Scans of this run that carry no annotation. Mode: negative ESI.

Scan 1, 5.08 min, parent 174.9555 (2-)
Peak m/z: 116.9277; 118.9653; 146.9604; 174.9556
RelativeIntensity: 53; 188; 999; 103

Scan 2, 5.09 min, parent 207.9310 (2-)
Peak m/z: 87.9242; 88.9321; 101.9396; 103.9192; 104.9269; 105.9347; 106.9425; 118.9430; 123.9452; 145.9300; 179.9357
RelativeIntensity: 999; 121; 48; 902; 119; 127; 75; 90; 85; 105; 199

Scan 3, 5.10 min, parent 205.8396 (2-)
Peak m/z: 85.9289; 101.9239; 125.8722; 157.8623; 160.8414; 161.8492; 205.8393
RelativeIntensity: 54; 83; 999; 161; 248; 293; 47

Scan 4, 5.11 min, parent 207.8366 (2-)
Peak m/z: 87.9242; 88.9320; 103.9191; 104.9271; 105.9350; 106.9425; 118.9427; 123.9454; 125.8722; 127.8692; 145.9299; 157.8620; 159.8592; 162.8385; 163.8462; 179.9356
RelativeIntensity: 935; 103; 999; 128; 106; 64; 79; 106; 404; 790; 47; 60; 86; 271; 298; 279

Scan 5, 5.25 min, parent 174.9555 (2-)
Peak m/z: 116.9275; 118.9652; 146.9603; 174.9556
RelativeIntensity: 52; 197; 999; 94

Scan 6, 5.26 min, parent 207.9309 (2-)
Peak m/z: 87.9242; 88.9321; 101.9400; 103.9191; 104.9271; 105.9350; 106.9428; 118.9426; 123.9456; 145.9296; 179.9358
RelativeIntensity: 954; 102; 47; 999; 129; 120; 80; 88; 85; 45; 243

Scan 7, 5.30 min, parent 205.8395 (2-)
Peak m/z: 85.9288; 101.9238; 125.8722; 157.8622; 160.8414; 161.8491
RelativeIntensity: 55; 61; 999; 144; 213; 249

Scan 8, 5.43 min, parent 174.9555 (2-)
Peak m/z: 118.9652; 146.9603; 174.9555
RelativeIntensity: 209; 999; 92

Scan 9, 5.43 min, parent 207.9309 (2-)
Peak m/z: 87.9242; 88.9320; 103.9191; 104.9267; 105.9348; 106.9425; 118.9426; 123.9454; 145.9304; 179.9358
RelativeIntensity: 915; 86; 999; 108; 101; 64; 89; 92; 66; 234

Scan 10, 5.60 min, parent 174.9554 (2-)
Peak m/z: 118.9652; 146.9603; 174.9556
RelativeIntensity: 203; 999; 104

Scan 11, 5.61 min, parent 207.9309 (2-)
Peak m/z: 87.9242; 88.9319; 90.9477; 103.9191; 104.9269; 105.9347; 106.9426; 118.9424; 123.9453; 127.8688; 145.9298; 162.9321; 179.9357
RelativeIntensity: 934; 95; 52; 999; 149; 121; 89; 48; 91; 46; 60; 43; 260

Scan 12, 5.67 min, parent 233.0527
Peak m/z: 137.0347; 153.0515; 154.0686; 197.0756
RelativeIntensity: 45; 61; 51; 999

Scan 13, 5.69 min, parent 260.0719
Peak m/z: 61.9872; 196.0666
RelativeIntensity: 999; 85

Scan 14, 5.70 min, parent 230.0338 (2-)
Peak m/z: 132.8668; 151.0507; 152.0457; 194.0566
RelativeIntensity: 45; 55; 95; 999

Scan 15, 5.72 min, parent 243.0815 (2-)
Peak m/z: 57.4531; 61.6620; 71.8236; 72.9315; 87.3887; 116.3950; 154.0697; 197.0755
RelativeIntensity: 60; 63; 67; 73; 65; 67; 101; 999

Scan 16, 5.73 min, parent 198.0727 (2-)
Peak m/z: 93.0289; 122.0240; 123.0273; 137.0349; 138.0387; 139.0447; 150.0191; 150.0715; 151.0218; 151.0776; 153.0517; 154.0553; 154.0679; 155.0731; 178.0243; 179.0287; 179.0615; 180.0678
RelativeIntensity: 89; 177; 429; 314; 694; 44; 66; 42; 269; 89; 351; 999; 396; 787; 46; 329; 102; 150

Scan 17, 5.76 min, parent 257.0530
Peak m/z: 51.6245; 61.9872; 193.0486
RelativeIntensity: 47; 999; 77

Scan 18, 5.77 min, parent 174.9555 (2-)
Peak m/z: 118.9652; 146.9603; 174.9555
RelativeIntensity: 192; 999; 100

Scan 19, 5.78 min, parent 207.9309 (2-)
Peak m/z: 87.9242; 88.9320; 90.9475; 103.9192; 104.9269; 105.9344; 106.9425; 118.9425; 123.9453; 145.9302; 179.9357
RelativeIntensity: 968; 90; 44; 999; 115; 113; 89; 73; 116; 68; 293

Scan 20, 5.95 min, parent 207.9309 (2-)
Peak m/z: 87.9242; 88.9319; 101.9392; 103.9191; 104.9274; 105.9348; 106.9423; 118.9427; 123.9452; 145.9299; 179.9357
RelativeIntensity: 828; 88; 47; 999; 125; 89; 79; 67; 97; 72; 249

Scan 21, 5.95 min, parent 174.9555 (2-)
Peak m/z: 118.9652; 146.9603; 174.9555
RelativeIntensity: 186; 999; 93

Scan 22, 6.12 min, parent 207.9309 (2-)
Peak m/z: 87.9242; 88.9321; 103.9192; 104.9271; 105.9347; 106.9426; 118.9428; 123.9452; 145.9300; 179.9355
RelativeIntensity: 890; 99; 999; 109; 103; 75; 65; 126; 49; 242

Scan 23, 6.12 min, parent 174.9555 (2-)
Peak m/z: 118.9652; 146.9603; 174.9555
RelativeIntensity: 203; 999; 102

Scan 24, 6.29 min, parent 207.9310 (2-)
Peak m/z: 87.9242; 88.9320; 103.9192; 104.9273; 105.9348; 106.9428; 118.9425; 123.9455; 145.9300; 179.9356
RelativeIntensity: 867; 69; 999; 146; 121; 85; 57; 90; 54; 277

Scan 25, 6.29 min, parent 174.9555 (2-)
Peak m/z: 118.9652; 146.9603; 174.9556
RelativeIntensity: 200; 999; 111

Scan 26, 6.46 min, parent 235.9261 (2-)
Peak m/z: 78.4198; 87.9241; 88.9318; 90.9476; 101.9398; 102.2394; 102.9477; 103.9191; 104.9267; 105.9343; 106.9424; 145.9300; 146.9201; 146.9377; 164.9299; 190.9274
RelativeIntensity: 42; 686; 332; 74; 271; 42; 409; 999; 67; 52; 114; 413; 58; 436; 145; 117

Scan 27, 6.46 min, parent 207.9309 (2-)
Peak m/z: 87.9242; 88.9321; 101.9399; 103.9191; 104.9270; 105.9348; 106.9427; 118.9424; 123.9451; 145.9306; 179.9354
RelativeIntensity: 840; 85; 40; 999; 116; 90; 78; 50; 98; 46; 243

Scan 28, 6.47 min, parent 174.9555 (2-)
Peak m/z: 118.9652; 146.9603; 174.9557
RelativeIntensity: 196; 999; 93

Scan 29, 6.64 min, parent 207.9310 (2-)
Peak m/z: 87.9242; 88.9320; 103.9191; 104.9270; 105.9348; 118.9428; 123.9451; 145.9298; 179.9356
RelativeIntensity: 751; 92; 999; 110; 67; 52; 135; 51; 226

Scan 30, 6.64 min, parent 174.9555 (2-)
Peak m/z: 118.9653; 146.9603; 174.9556
RelativeIntensity: 207; 999; 104

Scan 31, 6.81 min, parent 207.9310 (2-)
Peak m/z: 87.9242; 88.9321; 103.9192; 104.9269; 105.9348; 106.9424; 118.9426; 123.9453; 179.9353
RelativeIntensity: 944; 79; 999; 129; 78; 70; 64; 141; 240

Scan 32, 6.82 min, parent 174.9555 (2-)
Peak m/z: 118.9652; 146.9603; 174.9556
RelativeIntensity: 212; 999; 91

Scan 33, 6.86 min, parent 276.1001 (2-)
Peak m/z: 61.9872; 212.0959
RelativeIntensity: 999; 52

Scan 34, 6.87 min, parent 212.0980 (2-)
Peak m/z: 122.0239; 137.0348; 138.0411; 152.0453; 153.0520; 168.0854; 169.0914; 170.0978; 178.0253; 194.0869; 212.0976
RelativeIntensity: 30; 588; 51; 29; 165; 91; 366; 138; 26; 36; 999

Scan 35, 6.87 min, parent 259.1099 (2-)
Peak m/z: 78.0337; 78.7221; 82.2270; 83.4367; 113.9050; 137.0354; 169.0903; 170.0969; 213.1043
RelativeIntensity: 64; 78; 87; 77; 76; 124; 95; 87; 999

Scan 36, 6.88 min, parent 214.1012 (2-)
Peak m/z: 108.0401; 122.0237; 123.0274; 137.0348; 138.0386; 139.0450; 153.0515; 154.0559; 167.1059; 169.0918; 170.0956; 171.1013; 195.0898; 196.0960
RelativeIntensity: 49; 45; 42; 580; 999; 92; 160; 326; 65; 63; 524; 914; 55; 82

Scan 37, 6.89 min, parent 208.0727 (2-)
Peak m/z: 107.0367; 137.0347; 152.0458; 161.0715; 165.0662; 190.0617; 208.0725
RelativeIntensity: 27; 540; 246; 26; 417; 38; 999

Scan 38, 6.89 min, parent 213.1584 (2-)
Peak m/z: 69.7843; 87.0508; 94.9656; 98.2997; 107.0358; 122.0235; 133.1063; 137.0348; 138.0408; 149.2601; 153.0519; 166.1026; 169.0916; 170.0976; 180.9733
RelativeIntensity: 56; 65; 65; 55; 66; 93; 73; 999; 146; 61; 443; 80; 492; 991; 58

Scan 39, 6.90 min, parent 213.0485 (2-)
Peak m/z: 107.0364; 122.0237; 137.0348; 138.0413; 153.0520; 166.1025; 169.0914; 170.0977; 195.0933
RelativeIntensity: 45; 53; 999; 74; 376; 44; 334; 709; 60

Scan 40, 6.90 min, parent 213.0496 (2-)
Peak m/z: 122.0239; 137.0348; 138.0409; 153.0519; 166.1029; 169.0914; 170.0977; 194.0872; 195.0934
RelativeIntensity: 42; 999; 81; 336; 51; 362; 730; 46; 46

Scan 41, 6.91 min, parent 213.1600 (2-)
Peak m/z: 107.0361; 115.3346; 121.0388; 122.0234; 134.7299; 137.0347; 138.0410; 153.0515; 169.0917; 170.0979; 195.0938
RelativeIntensity: 40; 41; 41; 56; 46; 999; 68; 289; 291; 648; 67

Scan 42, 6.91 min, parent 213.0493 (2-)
Peak m/z: 122.0234; 137.0347; 138.0407; 153.0519; 166.1026; 169.0914; 170.0976; 195.0930
RelativeIntensity: 66; 999; 81; 312; 44; 277; 648; 54

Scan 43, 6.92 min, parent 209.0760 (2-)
Peak m/z: 123.0275; 137.0348; 138.0386; 152.0458; 153.0496; 162.0752; 165.0658; 166.0698; 191.0647; 209.0759
RelativeIntensity: 23; 156; 317; 73; 144; 20; 63; 337; 35; 999

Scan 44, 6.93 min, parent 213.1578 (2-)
Peak m/z: 107.0364; 122.0237; 137.0348; 138.0410; 153.0522; 169.0918; 170.0978
RelativeIntensity: 47; 58; 999; 54; 269; 290; 585

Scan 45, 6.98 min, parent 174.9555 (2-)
Peak m/z: 118.9652; 146.9603; 174.9556
RelativeIntensity: 185; 999; 108

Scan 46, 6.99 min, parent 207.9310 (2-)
Peak m/z: 87.9242; 88.9320; 103.9193; 122.0237; 137.0347; 152.0457; 165.0662; 179.9360; 190.0614
RelativeIntensity: 215; 44; 238; 70; 999; 500; 891; 58; 63

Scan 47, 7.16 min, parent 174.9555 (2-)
Peak m/z: 118.9652; 146.9603; 174.9554
RelativeIntensity: 180; 999; 107

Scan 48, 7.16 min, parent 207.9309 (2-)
Peak m/z: 87.9241; 88.9322; 103.9191; 104.9270; 105.9350; 106.9424; 123.9455; 137.0350; 145.9289; 179.9356
RelativeIntensity: 798; 83; 999; 112; 102; 55; 97; 49; 56; 231

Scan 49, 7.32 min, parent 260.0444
Peak m/z: 62.9630; 76.9787; 78.9579; 93.9815; 109.0049; 260.0445
RelativeIntensity: 84; 84; 415; 70; 999; 265

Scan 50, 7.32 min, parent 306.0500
Peak m/z: 66.0538; 76.9782; 78.9580; 109.0049; 260.0443
RelativeIntensity: 56; 70; 253; 999; 875

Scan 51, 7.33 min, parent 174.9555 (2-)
Peak m/z: 118.9652; 146.9603; 174.9554
RelativeIntensity: 197; 999; 100

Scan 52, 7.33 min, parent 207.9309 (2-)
Peak m/z: 87.9242; 88.9320; 103.9192; 104.9264; 105.9348; 106.9427; 117.6579; 118.9423; 123.9455; 166.0605; 179.9359
RelativeIntensity: 791; 66; 999; 143; 100; 83; 43; 62; 124; 41; 249

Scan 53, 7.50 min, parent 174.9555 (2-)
Peak m/z: 118.9652; 146.9603; 174.9556
RelativeIntensity: 207; 999; 105

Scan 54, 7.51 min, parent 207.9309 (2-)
Peak m/z: 87.9242; 88.9320; 90.9476; 101.9401; 103.9191; 104.9270; 105.9348; 106.9426; 118.9429; 123.9456; 179.9362
RelativeIntensity: 816; 81; 41; 50; 999; 114; 99; 74; 77; 86; 181

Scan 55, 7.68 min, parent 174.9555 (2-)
Peak m/z: 118.9652; 146.9603; 174.9556
RelativeIntensity: 220; 999; 108

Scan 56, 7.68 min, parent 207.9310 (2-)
Peak m/z: 87.9241; 88.9320; 103.9191; 104.9268; 105.9348; 106.9427; 118.9425; 123.9453; 145.9293; 179.9355
RelativeIntensity: 845; 71; 999; 125; 131; 46; 62; 102; 41; 213

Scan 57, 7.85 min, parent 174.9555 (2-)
Peak m/z: 118.9653; 146.9603; 174.9554
RelativeIntensity: 203; 999; 98

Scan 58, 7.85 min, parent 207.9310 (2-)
Peak m/z: 87.9242; 88.9322; 103.9191; 104.9266; 105.9347; 106.9423; 118.9423; 123.9452; 145.9294; 179.9357
RelativeIntensity: 880; 75; 999; 128; 101; 84; 49; 128; 60; 288

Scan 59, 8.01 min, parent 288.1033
Peak m/z: 61.9872
RelativeIntensity: 999

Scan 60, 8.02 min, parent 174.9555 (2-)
Peak m/z: 118.9652; 146.9603; 174.9554
RelativeIntensity: 198; 999; 99

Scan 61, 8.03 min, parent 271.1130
Peak m/z: 55.7214; 63.7902; 66.1690; 137.0347; 178.8945; 225.1072; 235.5716
RelativeIntensity: 49; 57; 59; 242; 54; 999; 63

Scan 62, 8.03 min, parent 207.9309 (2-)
Peak m/z: 87.9242; 88.9318; 103.9192; 104.9269; 105.9345; 106.9427; 108.4447; 123.9451; 145.9306; 166.0616; 179.9362
RelativeIntensity: 866; 40; 999; 98; 85; 89; 40; 105; 45; 45; 249

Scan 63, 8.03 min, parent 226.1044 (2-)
Peak m/z: 137.0347; 138.0385; 152.0449; 153.0486; 182.1012; 183.1042; 208.0995
RelativeIntensity: 712; 999; 78; 97; 57; 402; 51

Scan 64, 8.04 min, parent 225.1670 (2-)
Peak m/z: 107.0368; 137.0347; 152.0458; 182.1009
RelativeIntensity: 45; 999; 101; 236

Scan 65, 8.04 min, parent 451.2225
Peak m/z: 60.9503; 137.0351; 166.9838; 225.1069
RelativeIntensity: 57; 198; 57; 999

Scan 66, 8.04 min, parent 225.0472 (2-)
Peak m/z: 137.0347; 152.0456; 182.1009; 207.0956
RelativeIntensity: 999; 114; 303; 40

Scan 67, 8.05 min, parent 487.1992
Peak m/z: 59.2047; 62.8784; 88.2634; 101.6286; 119.1719; 225.1070
RelativeIntensity: 127; 143; 153; 138; 147; 999

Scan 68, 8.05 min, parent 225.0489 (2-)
Peak m/z: 107.0368; 137.0347; 152.0454; 182.1009; 207.0972
RelativeIntensity: 40; 999; 107; 321; 42

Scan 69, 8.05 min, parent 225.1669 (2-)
Peak m/z: 137.0347; 152.0455; 182.1010; 207.0964
RelativeIntensity: 999; 100; 234; 41

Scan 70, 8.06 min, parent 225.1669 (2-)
Peak m/z: 137.0348; 152.0455; 182.1008; 207.0960
RelativeIntensity: 999; 142; 302; 45

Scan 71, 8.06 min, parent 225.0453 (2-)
Peak m/z: 137.0347; 152.0455; 182.1009; 207.0976
RelativeIntensity: 999; 103; 313; 41

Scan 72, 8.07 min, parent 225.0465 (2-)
Peak m/z: 107.0368; 137.0347; 152.0452; 182.1009
RelativeIntensity: 41; 999; 105; 296

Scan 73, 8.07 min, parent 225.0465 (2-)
Peak m/z: 137.0347; 152.0456; 182.1009; 207.0963
RelativeIntensity: 999; 120; 331; 41

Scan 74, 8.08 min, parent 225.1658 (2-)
Peak m/z: 137.0347; 152.0454; 182.1007
RelativeIntensity: 999; 108; 270

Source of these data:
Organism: Homo sapiens
Instrument: Thermo Q Exactive HF hybrid Orbitrap
Preparation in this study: Stool homogenized in methanol with deuterated SCFA internal standards, derivatized, reversed-phase C18 (BEH, 1.7 um) LC, Q Exactive HF negative mode targeted PRM, quantified against a null-matrix standard curve.
Run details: material: stool; time: mid-childhood; clinical group: no peanut allergy; method: reversed phase C18, negative mode, targeted PRM, derivatized SCFA; chromatography: Reversed phase; Acquity BEH C18 (150 x 2mm, 1.7um)
Project: Stool short chain fatty acid (SCFA) levels in peanut allergy
